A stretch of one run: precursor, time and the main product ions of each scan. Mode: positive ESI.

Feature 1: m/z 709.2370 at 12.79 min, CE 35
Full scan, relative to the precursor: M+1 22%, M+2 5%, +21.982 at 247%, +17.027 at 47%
365.120/1.00
366.246/0.81
537.381/0.61
691.049/0.44
529.100/0.23
696.663/0.16
367.327/0.14
404.915/0.09
673.101/0.09
330.949/0.08
350.001/0.08
672.139/0.08
509.332/0.08
349.338/0.07
547.007/0.06
583.042/0.06
538.242/0.06
450.703/0.05
427.329/0.05
510.567/0.04
438.819/0.03
511.230/0.02
493.058/0.02
654.517/0.02
662.499/0.02

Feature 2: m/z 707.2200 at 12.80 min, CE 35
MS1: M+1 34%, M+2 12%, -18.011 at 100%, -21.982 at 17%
365.243/1.00
527.478/0.02
525.245/0.02
580.913/0.02
383.139/0.02
626.879/0.02
474.385/0.01
347.236/0.01

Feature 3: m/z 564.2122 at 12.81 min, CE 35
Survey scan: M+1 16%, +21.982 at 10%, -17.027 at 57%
366.743/1.00
528.807/0.73
349.042/0.44
187.050/0.37
204.947/0.35
546.707/0.34
511.220/0.25
331.177/0.13
527.908/0.10
510.573/0.09
365.797/0.08
325.074/0.06
473.128/0.03
545.409/0.03
493.390/0.03
384.227/0.02
547.501/0.02
392.198/0.02
402.398/0.01
307.041/0.01
438.508/0.01

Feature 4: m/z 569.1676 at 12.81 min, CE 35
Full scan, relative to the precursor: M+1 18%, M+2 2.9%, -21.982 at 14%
389.187/1.00
509.191/0.22
390.204/0.19
365.173/0.16
551.283/0.07
510.295/0.04
407.275/0.04
479.287/0.03
347.132/0.02
366.181/0.02
552.294/0.02
449.289/0.01
391.106/0.01

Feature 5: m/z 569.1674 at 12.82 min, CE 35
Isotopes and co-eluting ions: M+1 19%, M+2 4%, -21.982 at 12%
389.160/1.00
509.272/0.19
365.155/0.16
551.249/0.08
407.210/0.05
479.276/0.04
347.196/0.03
390.273/0.03
510.378/0.01

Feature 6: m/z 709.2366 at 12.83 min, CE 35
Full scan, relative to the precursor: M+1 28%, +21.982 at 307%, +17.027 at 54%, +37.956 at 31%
365.325/1.00
366.292/0.75
367.247/0.38
582.991/0.32
537.354/0.28
691.743/0.21
547.168/0.17
538.197/0.17
681.427/0.16
690.961/0.12
525.395/0.12
667.576/0.11
511.097/0.11
546.356/0.09
587.004/0.07
583.638/0.07
663.615/0.06
348.827/0.06
526.325/0.06
239.078/0.06
576.457/0.06
398.011/0.05
598.459/0.05
456.804/0.05
545.249/0.05
384.730/0.05
493.257/0.04
670.997/0.04

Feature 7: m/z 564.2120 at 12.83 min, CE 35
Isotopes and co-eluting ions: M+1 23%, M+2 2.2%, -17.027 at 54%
366.804/1.00
528.699/0.57
546.979/0.41
348.994/0.40
187.088/0.34
204.994/0.27
511.238/0.24
331.190/0.16
546.310/0.10
510.495/0.09
537.644/0.04
401.177/0.03
493.203/0.03
365.664/0.02
325.204/0.02
384.773/0.02
435.240/0.02
437.975/0.01
356.122/0.01
437.060/0.01
402.191/0.01

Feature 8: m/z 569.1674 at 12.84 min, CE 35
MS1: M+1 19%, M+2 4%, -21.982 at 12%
389.188/1.00
509.250/0.21
365.171/0.16
390.301/0.15
551.285/0.09
407.224/0.04
510.325/0.04
366.328/0.03
479.232/0.03
449.333/0.02
552.317/0.02
347.196/0.01

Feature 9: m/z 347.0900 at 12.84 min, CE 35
329.058/1.00
185.010/0.60
287.170/0.45
256.984/0.17
301.012/0.14
329.787/0.11
231.059/0.07
309.216/0.04
203.045/0.04
337.979/0.04
289.149/0.03
316.965/0.03
259.134/0.03
186.138/0.02
299.322/0.02
269.184/0.02
273.070/0.02
189.927/0.01
250.799/0.01
311.134/0.01
168.990/0.01
201.025/0.01
217.800/0.01
241.074/0.01

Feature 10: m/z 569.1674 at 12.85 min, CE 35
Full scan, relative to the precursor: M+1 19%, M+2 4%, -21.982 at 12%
389.213/1.00
365.193/0.21
509.300/0.19
551.255/0.09
390.259/0.04
479.292/0.03
407.318/0.03
347.215/0.02
510.195/0.02

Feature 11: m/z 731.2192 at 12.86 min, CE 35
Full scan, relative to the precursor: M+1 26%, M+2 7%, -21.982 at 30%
569.335/1.00
407.175/0.70
551.311/0.70
347.238/0.30
671.322/0.29
713.375/0.20
389.289/0.11
509.265/0.05
570.366/0.05
552.436/0.03
527.287/0.02
672.271/0.02
365.246/0.02
408.253/0.02
611.230/0.02

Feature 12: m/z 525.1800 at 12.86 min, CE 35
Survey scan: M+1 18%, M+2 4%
393.250/1.00
479.222/0.19
394.264/0.09
317.176/0.07
437.306/0.06
377.185/0.05
407.332/0.05
480.305/0.04
335.181/0.03
231.157/0.02
461.259/0.02
347.144/0.02
435.301/0.02
345.133/0.02
391.271/0.01
438.322/0.01

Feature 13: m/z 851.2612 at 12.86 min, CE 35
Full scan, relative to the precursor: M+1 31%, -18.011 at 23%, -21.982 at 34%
833.367/1.00
761.366/0.82
689.322/0.74
671.315/0.61
527.297/0.61
509.281/0.27
791.345/0.27
731.372/0.26
762.339/0.22
834.471/0.16
672.446/0.10
365.202/0.05
690.494/0.05
347.194/0.04
792.310/0.03
528.379/0.03
599.432/0.02
655.230/0.02
437.355/0.02
743.164/0.01
569.282/0.01
467.342/0.01

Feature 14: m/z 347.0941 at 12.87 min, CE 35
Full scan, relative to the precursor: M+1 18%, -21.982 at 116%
329.148/1.00
185.041/0.50
287.168/0.42
257.168/0.24
288.995/0.06
301.060/0.06
273.160/0.05
202.866/0.04
286.285/0.04
311.013/0.03
317.238/0.03
258.207/0.03
256.192/0.03
168.990/0.02
230.273/0.02
201.073/0.02
125.020/0.02
201.933/0.02
275.182/0.02
250.990/0.02
310.386/0.02
255.207/0.02
268.970/0.01
166.000/0.01
212.914/0.01
167.214/0.01
303.256/0.01
338.393/0.01

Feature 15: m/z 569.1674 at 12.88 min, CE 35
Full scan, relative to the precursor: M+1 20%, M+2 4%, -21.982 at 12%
389.185/1.00
509.236/0.19
365.210/0.17
551.291/0.09
407.261/0.05
390.272/0.03
347.156/0.02

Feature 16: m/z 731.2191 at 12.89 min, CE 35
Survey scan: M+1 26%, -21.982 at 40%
569.305/1.00
551.258/0.71
407.188/0.68
671.324/0.33
347.122/0.30
713.333/0.17
389.216/0.15
552.345/0.07
570.355/0.07
672.406/0.06
365.240/0.04
509.356/0.04
408.178/0.03
527.332/0.03
611.296/0.02
714.278/0.02
449.197/0.01
390.342/0.01

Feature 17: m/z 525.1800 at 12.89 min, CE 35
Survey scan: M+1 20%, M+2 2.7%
393.219/1.00
479.158/0.14
394.299/0.10
317.175/0.09
377.235/0.07
437.317/0.05
231.169/0.04
335.280/0.04
407.247/0.04
347.272/0.03
480.260/0.03
461.329/0.02
435.200/0.02
507.218/0.02
345.034/0.02
419.300/0.01
354.010/0.01

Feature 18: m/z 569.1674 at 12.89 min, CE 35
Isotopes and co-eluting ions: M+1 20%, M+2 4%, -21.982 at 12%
389.206/1.00
365.193/0.20
509.264/0.16
390.183/0.15
551.314/0.09
407.174/0.05
510.259/0.03
347.203/0.02
366.291/0.02
552.361/0.02
479.189/0.01
449.371/0.01

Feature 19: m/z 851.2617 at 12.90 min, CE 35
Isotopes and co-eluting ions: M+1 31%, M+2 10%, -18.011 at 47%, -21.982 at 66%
833.351/1.00
689.312/0.90
761.378/0.69
671.312/0.53
527.205/0.52
731.328/0.23
509.278/0.22
791.325/0.19
762.418/0.15
834.434/0.13
365.189/0.08
672.351/0.08
690.324/0.05
347.111/0.05
790.334/0.03
528.278/0.03
792.374/0.03
525.319/0.02
599.340/0.02
655.140/0.02
743.398/0.02
569.259/0.01
437.290/0.01
656.577/0.01
732.092/0.01
510.519/0.01
467.316/0.01
659.405/0.01

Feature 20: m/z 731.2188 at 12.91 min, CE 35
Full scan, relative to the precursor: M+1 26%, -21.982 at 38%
569.257/1.00
407.209/0.61
551.352/0.59
671.369/0.26
389.126/0.21
347.207/0.18
713.325/0.13
527.263/0.07
552.242/0.07
672.380/0.05
570.295/0.04
365.073/0.04
408.154/0.03
390.237/0.02
611.311/0.02
509.364/0.01
714.139/0.01

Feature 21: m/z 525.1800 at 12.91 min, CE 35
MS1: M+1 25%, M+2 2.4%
393.227/1.00
479.210/0.16
394.199/0.13
317.191/0.08
437.181/0.06
377.209/0.06
335.161/0.04
407.240/0.04
480.325/0.03
347.207/0.02
231.184/0.02
435.191/0.02
507.297/0.02
345.102/0.01
461.280/0.01
421.321/0.01
299.170/0.01
363.090/0.01

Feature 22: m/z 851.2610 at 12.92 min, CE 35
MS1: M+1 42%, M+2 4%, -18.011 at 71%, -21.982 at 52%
833.359/1.00
689.375/0.76
761.342/0.59
671.316/0.46
527.242/0.40
509.261/0.26
762.418/0.23
791.295/0.23
731.307/0.16
834.386/0.13
690.406/0.10
365.262/0.09
672.356/0.07
792.425/0.04
528.382/0.03
347.173/0.03
656.419/0.03
655.397/0.02
510.224/0.02
629.356/0.02
437.093/0.01
763.150/0.01
673.767/0.01
305.273/0.01
569.299/0.01

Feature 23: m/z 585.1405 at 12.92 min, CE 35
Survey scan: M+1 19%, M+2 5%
527.374/1.00
525.446/0.13
566.320/0.08
567.511/0.07
555.678/0.06
381.282/0.06
423.369/0.05
405.164/0.04
437.959/0.03
492.334/0.03
437.172/0.03
526.225/0.03
296.292/0.02
471.111/0.02
453.295/0.01
539.006/0.01
402.277/0.01
487.101/0.01
530.126/0.01
403.489/0.01
432.450/0.01

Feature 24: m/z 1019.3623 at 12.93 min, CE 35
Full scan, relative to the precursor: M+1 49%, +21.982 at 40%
906.380/1.00
853.464/0.45
892.902/0.36
916.342/0.29

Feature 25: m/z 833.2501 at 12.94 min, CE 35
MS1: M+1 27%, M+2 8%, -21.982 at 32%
773.367/1.00
743.303/0.58
774.414/0.12
701.386/0.10
744.400/0.08
815.313/0.04
671.322/0.02
569.314/0.02
803.459/0.02
683.383/0.01
785.213/0.01
509.245/0.01

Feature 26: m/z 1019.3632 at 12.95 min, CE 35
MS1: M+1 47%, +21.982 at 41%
763.558/1.00
974.349/0.74
983.180/0.31
692.295/0.19

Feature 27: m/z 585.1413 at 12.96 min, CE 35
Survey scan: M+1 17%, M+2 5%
527.318/1.00
525.246/0.12
405.095/0.06
567.251/0.05
423.277/0.05
566.278/0.04
439.308/0.03
526.242/0.02
549.154/0.02
576.867/0.02
402.389/0.01
509.262/0.01
438.217/0.01
464.514/0.01
429.458/0.01
548.181/0.01
540.945/0.01
521.746/0.01
452.110/0.01
501.001/0.01
261.112/0.01
389.327/0.01
421.447/0.01
381.198/0.01

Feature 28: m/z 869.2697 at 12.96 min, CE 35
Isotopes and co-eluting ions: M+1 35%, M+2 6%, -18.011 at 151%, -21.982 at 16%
527.341/1.00
347.041/0.63
707.467/0.29
720.912/0.28
676.154/0.24
575.508/0.22
673.078/0.18
743.201/0.17
452.140/0.16
510.425/0.15
851.169/0.14
569.466/0.12
509.477/0.12
771.279/0.11
453.532/0.10
606.369/0.10
819.836/0.09
702.423/0.09
811.548/0.09
660.535/0.08
833.227/0.07
688.142/0.07
822.722/0.07
545.184/0.05

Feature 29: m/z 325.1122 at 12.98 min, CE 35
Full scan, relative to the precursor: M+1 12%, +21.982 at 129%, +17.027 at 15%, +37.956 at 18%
268.205/1.00
269.239/0.20
288.917/0.12
306.917/0.05
270.991/0.03
212.128/0.03
253.013/0.02
163.012/0.02
145.000/0.01

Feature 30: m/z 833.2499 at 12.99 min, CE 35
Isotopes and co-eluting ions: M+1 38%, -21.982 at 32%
773.348/1.00
743.349/0.53
774.399/0.13
701.294/0.10
744.429/0.07
815.376/0.04
803.423/0.03
671.291/0.02
641.365/0.02
569.319/0.02
611.296/0.01
509.347/0.01
437.255/0.01
702.422/0.01

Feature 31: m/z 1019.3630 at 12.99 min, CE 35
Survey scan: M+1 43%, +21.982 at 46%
947.037/1.00
585.211/0.78
915.307/0.59
676.974/0.32
653.766/0.17

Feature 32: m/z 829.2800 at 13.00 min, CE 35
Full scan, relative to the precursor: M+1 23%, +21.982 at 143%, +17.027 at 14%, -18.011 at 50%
676.336/1.00
712.985/0.57
810.545/0.53
486.961/0.51
812.879/0.34
573.425/0.33
702.928/0.31
667.959/0.25
365.046/0.22
246.779/0.15
708.434/0.15
558.025/0.14
568.896/0.14
648.732/0.12
527.626/0.11
547.508/0.09

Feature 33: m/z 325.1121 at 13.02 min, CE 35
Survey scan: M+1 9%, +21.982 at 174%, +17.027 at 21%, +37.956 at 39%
268.143/1.00
288.837/0.35
269.158/0.26
307.088/0.11
270.920/0.09
288.108/0.06
162.851/0.05
259.078/0.04
252.838/0.03
144.975/0.03
212.124/0.02
213.166/0.01
308.325/0.01
229.123/0.01
246.968/0.01

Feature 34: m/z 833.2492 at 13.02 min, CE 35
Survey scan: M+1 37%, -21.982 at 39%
773.311/1.00
743.330/0.61
774.263/0.16
701.412/0.11
744.312/0.10
815.415/0.04
671.360/0.03
569.420/0.02
641.440/0.02
437.266/0.02
509.215/0.02
803.417/0.02
611.414/0.01

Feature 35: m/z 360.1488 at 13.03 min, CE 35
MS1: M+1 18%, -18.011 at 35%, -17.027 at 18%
270.096/1.00
325.073/0.99
324.270/0.72
342.031/0.59
294.186/0.15
342.961/0.12
259.132/0.10
223.043/0.08
198.090/0.04
288.994/0.03
162.869/0.03
228.036/0.03
253.049/0.03
307.158/0.02
252.015/0.02
350.854/0.02
300.244/0.01
277.849/0.01
126.990/0.01
301.162/0.01
316.282/0.01
314.082/0.01

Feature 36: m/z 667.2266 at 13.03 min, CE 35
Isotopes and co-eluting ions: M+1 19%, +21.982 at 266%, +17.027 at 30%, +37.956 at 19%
363.176/1.00
648.736/0.64
626.082/0.53
551.416/0.42
649.483/0.40
631.066/0.36
628.977/0.33
578.936/0.28
632.469/0.22
594.785/0.21
612.835/0.21
503.086/0.20
569.102/0.20
653.388/0.16
655.383/0.16
324.315/0.15
486.894/0.15
287.900/0.12
555.503/0.10
505.107/0.10
331.016/0.08
574.642/0.07
451.387/0.06
539.219/0.05
442.921/0.05
187.957/0.05
483.025/0.05
537.537/0.04

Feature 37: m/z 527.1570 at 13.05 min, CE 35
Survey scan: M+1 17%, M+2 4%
365.165/1.00
347.140/0.36
509.211/0.17
467.206/0.16
437.245/0.03
366.169/0.03
407.266/0.02
184.952/0.01
203.119/0.01
468.301/0.01
305.239/0.01
394.326/0.01
395.305/0.01

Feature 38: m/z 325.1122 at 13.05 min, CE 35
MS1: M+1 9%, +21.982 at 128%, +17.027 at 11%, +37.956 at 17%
268.135/1.00
269.217/0.21
288.894/0.15
307.177/0.04
270.909/0.03
258.972/0.03
212.179/0.03
162.898/0.02

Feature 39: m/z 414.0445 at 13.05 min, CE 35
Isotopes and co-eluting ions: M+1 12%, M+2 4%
324.050/1.00
396.035/0.13
294.144/0.06
395.364/0.04
377.750/0.04
301.164/0.03
306.007/0.02
366.078/0.02
251.879/0.01
353.714/0.01

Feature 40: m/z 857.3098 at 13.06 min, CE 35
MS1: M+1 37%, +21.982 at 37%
524.501/1.00
595.593/0.87
685.689/0.59
795.239/0.39
690.329/0.38
816.217/0.33
797.597/0.32
561.130/0.25
579.450/0.24
795.933/0.18
759.137/0.12
230.786/0.10
694.826/0.09

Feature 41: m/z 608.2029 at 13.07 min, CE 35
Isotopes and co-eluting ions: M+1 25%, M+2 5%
476.186/1.00
314.181/0.03

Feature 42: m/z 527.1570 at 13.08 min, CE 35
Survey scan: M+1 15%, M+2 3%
365.203/1.00
347.220/0.35
467.227/0.20
509.273/0.14
394.368/0.02
184.981/0.02
407.192/0.02
437.202/0.01

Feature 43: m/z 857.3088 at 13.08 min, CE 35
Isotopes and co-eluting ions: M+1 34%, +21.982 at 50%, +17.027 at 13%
335.228/1.00
695.201/0.63
673.318/0.45
491.411/0.36
724.992/0.24
675.070/0.19

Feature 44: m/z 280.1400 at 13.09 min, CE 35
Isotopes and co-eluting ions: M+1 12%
262.115/1.00
244.083/0.02
234.193/0.01

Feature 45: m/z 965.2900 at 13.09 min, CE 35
905.389/1.00
875.379/0.53
876.533/0.09
906.466/0.08
833.350/0.06
935.386/0.04
701.357/0.03
947.641/0.03
946.984/0.02
773.322/0.02
834.544/0.01
569.370/0.01
743.299/0.01

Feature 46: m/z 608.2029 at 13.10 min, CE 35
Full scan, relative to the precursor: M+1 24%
476.222/1.00
314.217/0.03

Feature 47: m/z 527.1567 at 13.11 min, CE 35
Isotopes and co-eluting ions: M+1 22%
365.242/1.00
347.139/0.41
467.348/0.28
509.311/0.19
468.315/0.03
437.125/0.03
407.181/0.02
366.265/0.02
202.982/0.02
185.086/0.01
510.322/0.01
394.305/0.01
512.965/0.01

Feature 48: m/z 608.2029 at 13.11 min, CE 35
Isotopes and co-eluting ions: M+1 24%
476.171/1.00
477.255/0.04
314.236/0.02

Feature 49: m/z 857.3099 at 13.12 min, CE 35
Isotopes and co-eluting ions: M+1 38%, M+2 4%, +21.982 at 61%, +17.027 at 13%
724.947/1.00
643.522/0.80
736.891/0.50
630.722/0.39
555.293/0.35
494.086/0.33
601.109/0.33
596.379/0.32
797.906/0.29
795.522/0.29
839.090/0.27
722.063/0.25
767.411/0.25
592.093/0.22
731.512/0.12
696.219/0.11

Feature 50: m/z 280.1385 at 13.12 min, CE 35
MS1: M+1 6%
262.115/1.00
234.056/0.02

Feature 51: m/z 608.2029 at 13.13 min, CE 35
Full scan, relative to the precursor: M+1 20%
476.194/1.00
314.241/0.03

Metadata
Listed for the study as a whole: food metagenome, blank sample
Instrument: LTQ-FT (Thermo Fisher Scientific)
Run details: organism: food metagenome; food: Bread
Data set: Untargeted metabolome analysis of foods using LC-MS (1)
